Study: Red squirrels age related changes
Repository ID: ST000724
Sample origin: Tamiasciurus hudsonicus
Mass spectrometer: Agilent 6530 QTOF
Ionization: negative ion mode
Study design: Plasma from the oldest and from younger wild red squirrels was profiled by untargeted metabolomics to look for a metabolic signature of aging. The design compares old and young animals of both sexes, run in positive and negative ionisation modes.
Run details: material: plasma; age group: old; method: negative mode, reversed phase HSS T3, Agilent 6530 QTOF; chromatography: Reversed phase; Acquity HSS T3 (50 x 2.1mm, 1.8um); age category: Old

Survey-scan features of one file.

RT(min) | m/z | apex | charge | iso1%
22.88 | 638.423 | 4.3e4 | 1 | 50
22.88 | 533.455 | 3.8e4 | 1 | 35
22.88 | 495.369 | 2.9e4 | 1 | 29
22.88 | 466.331 | 2.9e4 | - | -
22.88 | 511.472 | 2.2e4 | 1 | 34
22.88 | 515.352 | 2.1e4 | 1 | 34
22.88 | 428.187 | 1.6e4 | 1 | 36
22.88 | 373.236 | 1.3e4 | 1 | 24
22.88 | 823.632 | 1.2e4 | 1 | 50
22.88 | 583.469 | 1.1e4 | 1 | 39
22.89 | 479.375 | 1.4e5 | 1 | 31
22.89 | 329.248 | 3.8e4 | 1 | 24
22.89 | 602.524 | 1.7e4 | 1 | 32
22.93 | 880.593 | 8.4e4 | 1 | 48
22.93 | 872.535 | 1.9e4 | 1 | 54
22.93 | 792.538 | 1.8e4 | 1 | 46
22.93 | 830.520 | 1.6e4 | 1 | 47
22.93 | 918.570 | 1.2e4 | 1 | 51
22.96 | 473.364 | 2.7e4 | 1 | 34
22.96 | 522.287 | 1.3e4 | - | -
22.96 | 926.703 | 1.1e4 | 1 | 74
22.97 | 281.249 | 2.7e6 | 1 | 21
22.97 | 349.237 | 1.0e5 | 1 | 20
22.97 | 585.487 | 8.4e4 | 1 | 37
22.97 | 327.255 | 6.9e4 | 1 | 20
22.97 | 627.540 | 5.9e4 | 1 | 44
22.97 | 690.454 | 5.3e4 | 1 | 51
22.97 | 317.225 | 4.9e4 | 1 | 21
22.97 | 563.505 | 4.7e4 | 1 | 41
22.97 | 901.678 | 3.6e4 | - | -
22.97 | 646.427 | 2.6e4 | 1 | 57
22.97 | 902.671 | 2.3e4 | 1 | 88
22.97 | 454.203 | 2.2e4 | 1 | 34
22.97 | 381.174 | 1.4e4 | 1 | 34
22.98 | 812.511 | 2.9e4 | 1 | 48
22.98 | 814.523 | 1.5e4 | 1 | 44
22.98 | 665.431 | 1.2e4 | 1 | 44
22.99 | 596.393 | 1.2e4 | - | -
23.00 | 856.535 | 2.0e4 | 1 | 52
23.00 | 331.264 | 1.1e4 | 1 | 24
23.01 | 495.369 | 2.4e4 | 1 | 32
23.03 | 904.587 | 1.3e4 | 1 | 51
23.03 | 876.559 | 1.1e4 | 1 | 47
23.04 | 407.317 | 2.9e4 | 1 | 25
23.05 | 834.550 | 7.2e4 | 1 | 44
23.05 | 269.249 | 2.4e4 | 1 | 18
23.06 | 713.520 | 1.3e4 | 1 | 49
23.08 | 307.264 | 3.5e4 | 1 | 24
23.08 | 894.605 | 1.5e4 | 1 | 55
23.09 | 832.536 | 1.3e5 | 1 | 48
23.09 | 822.509 | 1.3e4 | 1 | 50
23.11 | 860.564 | 3.0e4 | - | -
23.13 | 295.264 | 1.2e4 | 1 | 22
23.15 | 858.552 | 6.7e4 | 1 | 47
23.18 | 900.558 | 4.2e4 | 1 | 49
23.19 | 902.572 | 2.1e4 | 1 | 44
23.22 | 456.219 | 1.9e4 | 1 | 33
23.22 | 878.577 | 1.9e4 | 1 | 54
23.23 | 283.265 | 5.4e5 | 1 | 18
23.23 | 351.252 | 5.0e4 | 1 | 22
23.23 | 694.487 | 3.8e4 | 1 | 51
23.23 | 589.518 | 3.5e4 | 1 | 39
23.23 | 907.728 | 2.7e4 | 1 | 58
23.23 | 329.270 | 2.1e4 | 1 | 19
23.23 | 669.462 | 1.1e4 | 1 | 45
23.24 | 650.459 | 1.8e4 | 1 | 60
23.28 | 818.555 | 4.7e4 | 1 | 45
23.28 | 832.535 | 1.8e4 | 1 | 48
23.32 | 309.280 | 5.5e4 | 1 | 22
23.32 | 377.268 | 2.2e4 | 1 | 23
23.33 | 862.582 | 1.1e5 | 1 | 47
23.33 | 693.495 | 1.8e4 | - | -
23.33 | 844.569 | 1.7e4 | 1 | 56
23.33 | 774.530 | 1.6e4 | 1 | 44
23.33 | 852.547 | 1.3e4 | 1 | 48
23.38 | 860.568 | 2.0e5 | 1 | 51
23.38 | 850.538 | 1.8e4 | 1 | 48
23.38 | 772.514 | 1.7e4 | 1 | 44
23.38 | 900.562 | 1.7e4 | 1 | 52
23.38 | 928.555 | 1.3e4 | - | -
23.42 | 816.541 | 4.1e4 | 1 | 47
23.42 | 691.479 | 1.9e4 | 1 | 47
23.46 | 886.576 | 3.0e4 | 1 | 49
23.48 | 888.593 | 1.1e4 | 1 | 45
23.48 | 842.556 | 2.8e4 | 1 | 50
23.55 | 862.580 | 4.4e4 | 1 | 47
23.59 | 846.588 | 9.3e4 | 1 | 50
23.59 | 836.557 | 1.3e4 | 1 | 54
23.59 | 914.575 | 1.2e4 | 1 | 54
23.63 | 860.567 | 3.4e4 | - | -
23.66 | 693.495 | 1.9e4 | 1 | 46
23.66 | 683.467 | 1.6e4 | 1 | 42
23.67 | 311.296 | 3.2e4 | 1 | 22
23.67 | 484.251 | 1.7e4 | 1 | 40
23.77 | 745.551 | 2.7e4 | 1 | 47
23.78 | 844.573 | 1.1e5 | 1 | 49
23.78 | 912.560 | 1.4e4 | 1 | 54
23.78 | 834.544 | 1.4e4 | 1 | 51
23.87 | 733.551 | 4.0e4 | 1 | 42
23.90 | 144.923 | 1.2e4 | - | -
23.91 | 421.227 | 7.5e4 | 1 | 22
23.91 | 130.944 | 4.6e4 | 1 | 13
23.91 | 100.934 | 3.4e4 | 1 | 12
23.91 | 446.377 | 1.8e4 | 1 | 31
23.91 | 293.179 | 1.5e4 | 1 | 15
23.92 | 325.185 | 7.8e4 | 1 | 19
23.93 | 581.367 | 5.3e5 | 1 | 32
23.93 | 870.587 | 1.3e4 | 1 | 54
23.93 | 305.179 | 8.8e4 | 1 | 18
23.93 | 591.394 | 4.6e4 | 1 | 33
23.96 | 744.563 | 1.6e4 | 1 | 52
23.96 | 734.536 | 1.1e4 | 1 | 46
24.02 | 824.547 | 4.8e4 | 1 | 49
24.03 | 217.952 | 1.6e4 | - | -
24.03 | 846.587 | 1.4e4 | 1 | 52
24.05 | 800.546 | 9.1e4 | 1 | 46
24.05 | 868.535 | 1.3e4 | 1 | 49
24.05 | 790.518 | 1.1e4 | 1 | 45
24.10 | 747.568 | 3.1e5 | 1 | 44
24.10 | 737.537 | 2.8e4 | 1 | 44
24.12 | 815.553 | 2.1e4 | 1 | 47
24.13 | 824.545 | 1.6e4 | - | -
24.17 | 850.561 | 5.7e4 | 1 | 50
24.18 | 788.545 | 1.3e4 | 1 | 48
24.21 | 339.327 | 5.3e4 | 1 | 24
24.21 | 407.315 | 1.3e4 | 1 | 26
24.22 | 826.562 | 1.5e5 | 1 | 48
24.22 | 800.546 | 5.5e4 | 1 | 46
24.23 | 738.509 | 2.1e4 | 1 | 47
24.23 | 816.533 | 1.2e4 | 1 | 53
24.24 | 773.581 | 2.1e4 | 1 | 51
24.29 | 776.545 | 2.2e4 | 1 | 47
24.32 | 749.581 | 4.3e4 | 1 | 44
24.35 | 850.561 | 6.1e4 | 1 | 50
24.37 | 761.582 | 2.3e4 | - | -
24.39 | 894.550 | 1.4e4 | 1 | 54
24.41 | 826.563 | 2.5e5 | 1 | 49
24.41 | 816.533 | 1.7e4 | 1 | 48
24.44 | 738.509 | 1.0e5 | 1 | 44
24.45 | 746.514 | 1.6e4 | 1 | 50
24.47 | 802.563 | 4.4e5 | 1 | 47
24.48 | 714.509 | 1.4e5 | 1 | 41
24.48 | 582.511 | 9.4e4 | 1 | 36
24.48 | 788.524 | 2.4e4 | 1 | 53
24.48 | 792.533 | 2.4e4 | 1 | 48
24.51 | 870.549 | 1.4e4 | 1 | 48
24.54 | 852.577 | 1.0e5 | 1 | 53
24.58 | 764.525 | 6.0e4 | 1 | 45
24.60 | 828.579 | 2.7e5 | 1 | 48
24.60 | 818.551 | 1.9e4 | - | -
24.61 | 740.525 | 1.3e5 | 1 | 44
24.63 | 896.566 | 1.4e4 | 1 | 51
24.68 | 775.599 | 1.2e5 | 1 | 50
24.68 | 608.527 | 2.9e4 | 1 | 42
24.68 | 687.546 | 2.5e4 | 1 | 44
24.68 | 746.516 | 2.4e4 | 1 | 52
24.68 | 504.272 | 1.7e4 | 1 | 33
24.68 | 740.526 | 1.2e5 | 1 | 44
24.68 | 325.185 | 7.5e4 | 1 | 21
24.68 | 987.715 | 2.1e4 | 1 | 55
24.68 | 797.557 | 1.5e4 | - | -
24.68 | 748.531 | 1.4e4 | 1 | 62
24.68 | 798.586 | 1.3e4 | 1 | 68
24.68 | 679.517 | 1.2e4 | 1 | 45
24.69 | 852.579 | 5.9e4 | 1 | 54
24.69 | 887.567 | 3.3e4 | 1 | 49
24.69 | 989.728 | 1.6e4 | 1 | 62
24.69 | 465.306 | 1.3e4 | 1 | 32
24.69 | 507.274 | 1.3e4 | 1 | 28
24.69 | 728.527 | 1.3e4 | 1 | 51
24.70 | 764.527 | 1.5e5 | 1 | 49
24.70 | 112.986 | 9.1e4 | 1 | 3
24.70 | 885.553 | 4.5e4 | 1 | 53
24.70 | 861.553 | 3.8e4 | 1 | 48
24.70 | 985.701 | 1.9e4 | 1 | 62
24.70 | 485.275 | 1.9e4 | 1 | 48
24.70 | 773.543 | 1.5e4 | - | -
24.70 | 977.690 | 1.4e4 | 1 | 59
24.70 | 768.554 | 1.3e4 | 1 | 56
24.70 | 833.528 | 1.2e4 | 1 | 53
24.70 | 657.476 | 1.2e4 | 1 | 45
24.70 | 810.566 | 1.1e4 | 1 | 66
24.72 | 722.516 | 1.4e5 | 1 | 45
24.72 | 518.290 | 3.1e4 | 1 | 31
24.72 | 144.923 | 2.3e4 | 1 | 17
24.72 | 790.538 | 1.6e4 | 1 | 53
24.72 | 339.201 | 1.2e4 | 1 | 20
24.72 | 878.594 | 1.1e4 | 1 | 57
24.73 | 584.528 | 8.2e4 | 1 | 37
24.73 | 840.579 | 3.4e4 | 1 | 56
24.73 | 574.499 | 3.0e4 | 1 | 38
24.73 | 752.528 | 2.5e4 | 1 | 56
24.73 | 130.944 | 5.6e4 | 1 | 14
24.73 | 514.277 | 5.1e4 | 1 | 40
24.73 | 100.934 | 4.7e4 | 1 | 12
24.73 | 772.534 | 1.2e4 | - | -
24.74 | 778.562 | 2.6e4 | 1 | 52
24.75 | 628.553 | 1.8e4 | 1 | 39
24.78 | 816.578 | 7.4e4 | 1 | 47
24.78 | 855.595 | 1.3e4 | - | -
24.81 | 854.593 | 2.4e4 | - | -
24.83 | 828.577 | 8.6e4 | 1 | 49
24.83 | 896.564 | 1.1e4 | 1 | 48
24.85 | 801.613 | 1.3e4 | 1 | 54
24.86 | 740.525 | 1.1e4 | 1 | 48
24.88 | 748.530 | 2.7e4 | 1 | 53
24.90 | 804.579 | 2.8e5 | 1 | 48
24.91 | 716.525 | 2.6e4 | 1 | 44
24.91 | 794.549 | 2.2e4 | 1 | 74
24.92 | 435.346 | 1.4e4 | 1 | 27
24.93 | 367.359 | 4.7e4 | 1 | 25
24.94 | 872.565 | 1.6e4 | 1 | 48
24.98 | 217.952 | 1.3e4 | - | -
24.99 | 838.597 | 1.7e4 | 1 | 52
24.99 | 878.593 | 5.3e4 | 1 | 53
25.03 | 790.548 | 1.8e4 | 1 | 54
25.07 | 659.489 | 2.3e4 | 1 | 41
25.07 | 844.565 | 1.4e4 | 1 | 53
25.08 | 854.594 | 2.6e5 | 1 | 52
25.12 | 766.542 | 4.6e5 | 1 | 45
25.14 | 830.595 | 3.0e5 | 1 | 49
25.17 | 742.541 | 6.4e5 | 1 | 44
25.19 | 724.529 | 2.6e4 | - | -
25.19 | 820.565 | 1.8e4 | 1 | 48
25.19 | 725.542 | 1.2e4 | - | -
25.20 | 610.542 | 4.9e4 | 1 | 42
25.24 | 898.581 | 1.5e4 | 1 | 51
25.29 | 818.592 | 2.1e4 | 1 | 49
25.34 | 217.952 | 1.3e4 | 1 | 22
25.39 | 790.597 | 1.2e4 | 1 | 46
25.43 | 803.629 | 4.4e4 | 1 | 47
25.44 | 856.608 | 9.5e4 | 1 | 51
25.46 | 880.608 | 1.4e4 | 1 | 53
25.48 | 661.505 | 1.2e4 | 1 | 45
25.49 | 924.594 | 1.3e4 | 1 | 55
25.50 | 750.544 | 2.6e4 | 1 | 50
25.54 | 806.592 | 1.7e4 | 1 | 49
25.58 | 656.584 | 1.6e4 | 1 | 46
25.58 | 646.555 | 1.2e4 | 1 | 48
25.59 | 726.545 | 1.1e4 | 1 | 49
25.60 | 844.607 | 2.5e4 | 1 | 51
25.67 | 840.613 | 2.1e4 | 1 | 52
25.70 | 900.594 | 1.5e4 | 1 | 55
25.72 | 752.561 | 6.3e4 | 1 | 48
25.73 | 822.579 | 1.7e4 | 1 | 47
25.73 | 173.928 | 1.1e4 | - | -
25.74 | 832.609 | 1.6e5 | 1 | 49
25.74 | 744.555 | 3.6e4 | 1 | 47
25.75 | 816.612 | 1.7e4 | 1 | 49
25.76 | 728.560 | 6.2e4 | 1 | 46
25.83 | 855.660 | 1.5e4 | 1 | 61
25.96 | 339.200 | 2.2e4 | - | -
26.00 | 858.624 | 2.8e4 | 1 | 56
26.19 | 724.519 | 2.2e4 | 1 | 50
26.19 | 628.545 | 2.1e4 | 1 | 43
26.19 | 638.573 | 1.1e4 | 1 | 45
26.21 | 653.492 | 2.1e4 | 1 | 40
26.48 | 899.647 | 1.3e4 | 1 | 55
26.49 | 831.660 | 4.4e4 | 1 | 49
26.63 | 857.677 | 3.3e4 | 1 | 52
26.73 | 770.561 | 2.5e4 | 1 | 57
27.09 | 655.507 | 1.5e4 | 1 | 43
27.18 | 845.676 | 2.1e4 | 1 | 51
27.39 | 599.321 | 1.3e4 | - | -
27.46 | 784.578 | 2.0e4 | 1 | 59
27.58 | 656.576 | 2.8e4 | 1 | 45
27.59 | 752.551 | 3.0e4 | 1 | 57
27.78 | 473.284 | 1.1e5 | 1 | 31
27.79 | 778.567 | 1.3e4 | 1 | 59
27.97 | 859.691 | 2.3e4 | 1 | 55
28.34 | 798.592 | 1.7e4 | 1 | 60
28.49 | 766.566 | 2.1e4 | 1 | 57
28.50 | 670.592 | 2.0e4 | 1 | 47
29.58 | 684.608 | 3.7e4 | 1 | 48
29.58 | 780.583 | 3.5e4 | 1 | 58
29.59 | 694.636 | 1.3e4 | - | -
